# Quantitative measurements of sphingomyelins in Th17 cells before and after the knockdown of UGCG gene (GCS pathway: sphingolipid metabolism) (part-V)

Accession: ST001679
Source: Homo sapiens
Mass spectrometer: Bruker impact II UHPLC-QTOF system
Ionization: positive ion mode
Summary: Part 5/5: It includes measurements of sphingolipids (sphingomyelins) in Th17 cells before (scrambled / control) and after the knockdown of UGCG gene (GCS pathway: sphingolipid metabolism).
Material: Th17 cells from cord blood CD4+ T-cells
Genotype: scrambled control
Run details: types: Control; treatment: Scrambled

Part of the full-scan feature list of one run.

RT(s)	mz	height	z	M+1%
4	1016.156	2.0e4	-	-
4	1076.784	2.0e4	-	-
4	948.171	2.0e4	-	-
4	993.494	1.9e4	-	-
4	607.888	1.8e4	-	-
4	1006.812	1.8e4	-	-
4	938.826	1.8e4	-	-
4	907.322	1.8e4	-	-
4	984.151	1.8e4	-	-
4	925.508	1.7e4	-	-
4	1260.764	1.7e4	-	-
4	642.383	1.7e4	2	43
4	649.391	1.7e4	-	-
4	669.369	1.7e4	-	-
4	1061.479	1.6e4	-	-
4	916.165	1.6e4	-	-
4	898.175	1.6e4	-	-
4	1178.762	1.6e4	-	-
4	1084.292	1.6e4	-	-
4	1185.772	1.5e4	-	-
4	952.842	1.5e4	-	-
4	941.316	1.5e4	-	-
4	998.166	1.5e4	-	-
4	1043.489	1.4e4	3	183
4	1118.286	1.3e4	-	-
4	975.308	1.3e4	2	174
4	1011.818	1.3e4	-	-
4	893.503	1.2e4	-	-
4	1066.150	1.2e4	-	-
4	943.833	1.2e4	-	-
4	1074.797	1.2e4	-	-
4	930.180	1.2e4	-	-
4	907.518	1.1e4	-	-
4	875.512	1.1e4	-	-
4	966.495	1.1e4	-	-
4	880.185	1.1e4	-	-
4	948.505	1.0e4	-	-
4	600.880	9.3e3	-	-
4	884.856	9.3e3	-	-
4	925.843	9.2e3	-	-
4	870.840	8.9e3	-	-
4	998.500	8.1e3	-	-
4	953.176	8.0e3	-	-
4	635.375	7.9e3	-	-
4	912.190	7.0e3	-	-
4	930.515	6.6e3	-	-
4	696.898	5.7e4	1	12
4	839.879	4.5e4	1	17
4	805.886	4.3e4	1	15
4	873.873	4.2e4	1	17
4	765.387	2.3e4	-	-
4	914.873	1.7e4	-	-
4	697.400	1.5e4	2	46
4	874.374	1.5e4	-	-
4	840.382	1.4e4	2	54
4	982.859	1.3e4	-	-
4	908.368	1.2e4	-	-
4	942.361	1.1e4	-	-
4	1030.864	1.0e4	-	-
4	704.408	8.7e3	-	-
4	908.910	8.4e3	-	-
4	887.888	7.6e3	-	-
4	813.396	7.3e3	-	-
4	847.390	7.3e3	-	-
4	955.873	6.9e3	-	-
4	915.376	6.2e3	-	-
5	458.943	3.9e5	1	9
5	526.930	2.9e5	1	11
5	390.956	2.0e5	1	8
5	744.907	1.6e5	1	14
5	676.920	1.2e5	1	15
5	608.933	1.2e5	1	12
5	771.893	4.3e4	1	14
5	758.922	4.0e4	1	18
5	737.900	3.7e4	1	13
5	894.895	3.3e4	1	20
5	826.909	3.1e4	1	18
5	703.906	2.9e4	-	-
5	846.887	2.0e4	-	-
5	778.901	1.9e4	-	-
5	669.913	1.6e4	-	-
5	962.880	1.4e4	-	-
5	806.388	1.2e4	2	54
5	772.395	1.2e4	2	51
5	710.914	1.2e4	-	-
5	738.401	1.1e4	-	-
5	628.911	1.1e4	-	-
5	663.406	7.9e3	-	-
5	840.925	7.6e3	-	-
5	819.902	6.7e3	-	-
5	779.402	6.5e3	-	-
5	254.981	1.7e5	1	6
5	472.959	1.3e5	1	10
5	540.945	9.7e4	1	12
5	404.971	6.1e4	1	8
5	486.974	3.4e4	1	12
5	622.948	3.2e4	-	-
5	554.961	2.9e4	1	13
5	690.936	2.9e4	-	-
5	322.968	2.6e4	-	-
5	772.938	9.4e3	-	-
5	704.951	7.2e3	-	-
6	268.997	2.3e4	-	-
6	418.987	1.1e4	-	-
6	313.319	6.9e3	-	-
6	336.984	6.7e3	-	-
40	225.101	9.9e3	-	-
41	239.105	1.8e4	1	11
41	286.211	1.6e4	1	17
41	245.127	9.9e3	-	-
41	261.087	8.2e3	1	9
41	569.430	7.5e3	1	43
41	258.108	7.0e3	1	13
42	275.195	7.9e3	-	-
42	243.111	7.6e3	1	15
42	261.179	6.5e3	1	16
50	276.194	7.4e3	1	23
51	332.160	7.5e3	1	24
52	461.020	6.7e3	1	17
54	284.897	6.2e3	1	8
129	423.023	2.3e4	1	22
135	248.142	7.6e3	1	17
135	289.168	6.9e3	1	16
136	433.355	3.3e4	1	29
137	313.319	1.3e4	1	19
150	304.297	2.5e4	1	25
151	288.251	2.4e4	1	18
151	313.319	6.8e3	1	23
152	326.207	2.1e4	-	-
152	310.233	2.2e4	1	19
155	543.338	6.5e3	2	70
156	565.350	6.5e3	2	60
158	256.298	7.8e4	1	19
160	387.212	8.8e3	-	-
160	334.030	6.2e3	1	20
160	279.157	2.0e4	-	-
161	301.139	2.3e4	1	20
161	317.113	1.7e4	1	21
161	371.238	1.1e4	-	-
162	382.105	1.7e4	1	25
163	242.282	1.8e4	1	17
163	288.251	1.2e4	-	-
163	326.207	1.1e4	1	22
164	310.233	1.1e4	1	18
167	256.298	3.0e4	1	20
172	854.578	6.7e3	1	47
173	810.552	1.0e4	1	52
173	766.526	1.5e4	1	49
174	332.329	1.1e5	1	25
174	722.501	2.0e4	1	41
175	678.474	2.2e4	1	39
176	634.449	2.2e4	1	40
177	590.423	2.0e4	1	39
178	546.397	1.7e4	1	35
178	287.219	9.2e3	1	18
179	504.321	6.4e4	1	33
179	487.294	1.7e4	1	30
179	563.205	1.3e4	1	34
179	590.242	1.1e4	1	32
179	502.371	1.2e4	1	36
180	458.345	7.6e3	1	32
181	326.375	2.7e5	1	25
183	284.329	1.1e4	1	21
183	311.292	6.8e3	1	24
185	371.360	2.0e4	1	25
185	569.496	1.6e4	1	32
185	386.210	7.1e3	-	-
185	688.517	8.8e3	1	41
186	357.345	1.1e4	1	30
186	343.329	6.7e3	1	25
186	644.490	1.2e4	1	37
187	600.464	1.8e4	1	33
187	368.217	1.1e4	1	25
188	556.438	2.2e4	1	36
189	382.236	6.9e3	1	26
189	512.412	2.9e4	1	29
190	402.355	1.3e4	1	25
191	468.386	3.0e4	1	26
192	496.337	4.6e4	1	27
192	424.360	2.5e4	1	29
192	702.532	7.2e3	1	45
193	658.506	1.2e4	1	38
193	380.334	1.5e4	1	25
193	363.308	1.5e4	1	27
194	360.360	4.8e4	1	28
194	614.480	1.8e4	1	36
195	319.282	1.7e4	1	22
195	454.290	7.3e3	1	30
195	336.308	7.0e3	1	21
195	570.454	2.4e4	1	35
195	522.352	8.1e3	1	28
196	526.428	2.8e4	1	31
196	275.256	1.4e4	1	18
196	695.388	1.1e4	1	45
198	482.402	2.8e4	1	30
198	666.430	1.0e4	1	35
199	438.376	2.4e4	1	31
201	394.350	1.1e4	1	27
202	377.323	8.1e3	1	32
202	482.357	1.5e4	1	30
204	438.295	1.1e4	1	25
205	412.263	1.2e4	-	-
206	346.274	1.1e6	1	24
206	328.264	1.1e6	1	24
206	368.256	6.7e5	1	24
206	286.217	2.3e5	1	21
206	304.227	1.8e5	1	21
206	713.524	1.3e5	1	49
206	230.209	1.7e4	1	16
206	739.521	1.5e4	1	52
206	384.230	2.6e5	1	24
206	408.196	6.8e4	1	24
206	650.435	2.4e4	1	39
206	755.495	8.5e3	1	54
208	716.542	8.1e3	1	36
209	371.098	1.1e4	1	35
209	672.521	1.0e4	1	38
210	628.495	1.1e4	1	36
211	369.381	8.9e3	1	26
212	584.469	1.5e4	1	37
213	430.386	1.0e4	1	27
214	540.443	1.8e4	1	31
216	524.367	2.5e4	1	30
216	496.417	1.9e4	1	30
217	256.261	2.0e4	1	20
217	371.099	7.6e3	1	36
218	452.391	1.6e4	1	31
218	272.256	7.4e3	1	21
219	678.467	8.3e3	1	38
220	482.321	1.7e4	1	28
221	408.365	9.7e3	1	25
221	391.339	7.8e3	1	23
221	694.461	9.7e3	1	49
222	369.238	8.9e3	-	-
222	353.263	6.9e3	1	22
223	347.312	9.7e3	1	25
225	303.287	9.6e3	1	21
231	678.467	1.7e4	1	41
231	340.391	7.0e3	1	27
231	458.249	6.8e3	1	27
232	628.191	1.2e4	1	59
237	317.302	1.0e4	1	24
240	284.292	8.2e3	1	23
242	703.504	7.3e3	2	70
242	408.196	9.5e3	1	21
243	339.284	1.7e4	1	19
243	355.258	1.0e4	1	19
243	681.491	7.5e3	2	79
244	659.478	9.1e3	2	71
245	445.117	1.3e4	1	42
246	637.465	1.1e4	2	66
247	615.452	1.1e4	2	72
247	758.531	1.4e4	1	49
248	429.237	3.0e5	1	27
248	391.281	2.9e5	1	26
248	413.263	1.3e5	1	27
248	494.229	9.9e4	1	28
248	803.538	8.9e4	1	51
248	279.157	5.4e4	1	17
248	261.146	1.7e4	1	23
248	375.344	1.4e4	1	25
248	470.229	8.2e3	1	27
248	453.203	6.5e3	1	26
249	593.439	1.0e4	2	71
250	571.426	9.8e3	2	64
251	393.291	1.6e4	1	27
251	371.313	2.2e4	1	24
251	409.268	1.6e4	1	24
251	549.413	8.2e3	2	66
252	397.268	8.6e3	1	24
253	527.399	7.5e3	2	52
254	955.561	2.7e4	1	60
254	934.633	7.4e3	1	54
255	410.303	2.9e4	1	29
255	328.263	1.4e5	1	23
255	426.276	3.4e4	1	30
255	450.242	1.2e4	1	32
257	622.439	2.1e4	1	40
257	702.208	1.4e4	-	-
257	703.209	1.0e4	1	69
258	648.455	9.9e3	1	43
260	368.422	4.4e4	1	27
263	822.476	2.0e4	1	53
273	457.268	1.2e4	1	31
275	596.218	1.3e4	1	53
275	419.312	8.9e3	-	-
277	338.338	5.9e4	1	25
277	376.294	2.1e4	1	23
277	400.260	2.0e4	1	24
277	360.320	1.7e4	1	27
281	508.372	3.5e4	1	30
281	492.398	1.9e4	1	31
281	509.320	1.7e4	1	35
281	470.416	1.7e4	1	30
282	488.390	9.8e3	1	29
285	776.226	9.8e3	1	75
285	650.470	2.3e4	1	40
288	507.322	6.2e3	1	36
291	676.486	1.4e4	1	37
294	702.502	8.9e3	1	53
304	670.237	1.5e4	1	57
305	485.299	1.6e4	1	34
305	447.342	9.4e3	1	35
311	537.351	2.8e4	1	34
311	516.422	1.4e4	1	31
311	850.244	6.9e3	-	-
317	489.311	7.7e3	1	32
317	678.501	2.7e5	1	38
317	569.359	2.1e4	1	35
317	716.457	1.7e4	1	45
317	531.403	1.3e4	1	32
317	1215.730	1.3e4	1	87
317	700.483	1.2e4	1	44
317	553.385	1.1e4	1	36
318	726.499	1.0e4	-	-
319	675.538	5.1e4	1	40
323	742.473	1.5e4	1	47
323	704.517	2.1e5	1	42
324	730.533	1.3e5	1	42
324	955.748	1.4e4	1	63
324	752.514	6.9e3	1	45
325	971.721	2.0e4	1	67
325	768.488	9.2e3	1	51
326	757.551	1.4e4	-	-
326	367.332	5.8e4	1	29
326	385.343	3.4e4	1	27
326	625.514	1.0e4	1	47
327	688.487	1.1e4	1	42
327	662.470	7.1e3	1	43
328	575.499	9.1e3	1	41
328	549.483	8.9e3	1	39
329	756.548	3.1e4	-	-
329	773.490	1.6e4	1	52
329	701.554	1.3e4	1	50
329	733.498	9.9e3	1	56
329	789.464	8.8e3	1	52
332	744.255	1.1e4	1	67
333	714.502	6.6e3	1	52
333	692.518	1.1e4	1	42
334	718.533	9.2e3	1	48
334	806.563	7.5e3	1	59
335	861.461	6.7e3	1	53
336	593.499	6.2e3	1	47
336	689.554	1.3e4	-	-
336	664.522	8.5e3	1	44
338	690.539	7.8e3	-	-
341	565.382	1.5e4	1	38
341	544.452	7.3e3	1	36
344	717.584	6.3e3	1	46
345	384.230	3.9e4	1	25
345	808.579	3.3e4	1	51
345	722.506	9.4e3	1	46
345	383.327	6.2e3	1	40
345	782.563	9.7e4	1	47
345	640.582	9.1e3	1	44
345	820.518	8.7e3	1	52
346	804.545	6.6e3	1	49
346	368.256	5.4e4	1	23
347	369.348	1.9e5	1	30
348	706.533	1.8e6	1	42
348	744.488	1.3e5	1	43
348	864.488	1.8e4	1	45
348	880.461	1.2e4	1	47
348	812.476	9.0e3	1	48
348	601.514	7.4e3	1	39
348	836.440	7.1e3	1	43
348	732.548	1.8e6	1	44
348	728.514	1.7e5	1	41
348	768.454	3.5e4	1	42
348	862.618	2.1e4	1	58
348	742.025	6.9e3	-	-
348	844.607	6.2e3	1	61
349	754.530	1.7e5	1	43
349	770.504	1.4e5	1	43
349	794.469	6.4e4	1	41
349	822.522	2.3e4	1	49
349	890.503	1.6e4	1	47
349	906.476	1.0e4	1	53
349	838.491	9.0e3	1	52
349	862.456	6.9e3	1	47
351	793.540	1.2e4	1	44
351	833.477	7.0e3	1	44
352	703.569	1.3e6	1	44
352	725.551	1.7e5	1	45
352	741.524	1.2e5	1	39
352	766.532	4.2e4	1	50
352	765.491	2.4e4	1	42
352	343.283	1.5e4	2	45
352	861.524	9.0e3	1	47
352	784.579	1.2e5	1	47
352	740.517	4.8e4	-	-
352	796.517	4.8e4	1	48
352	780.545	4.8e4	1	50
352	820.485	2.2e4	1	48
353	758.563	4.9e5	1	46
353	806.561	1.3e4	1	52
353	848.535	7.0e3	1	51
353	846.500	6.8e3	1	53
353	627.529	4.7e4	1	45
353	748.522	2.0e4	1	45
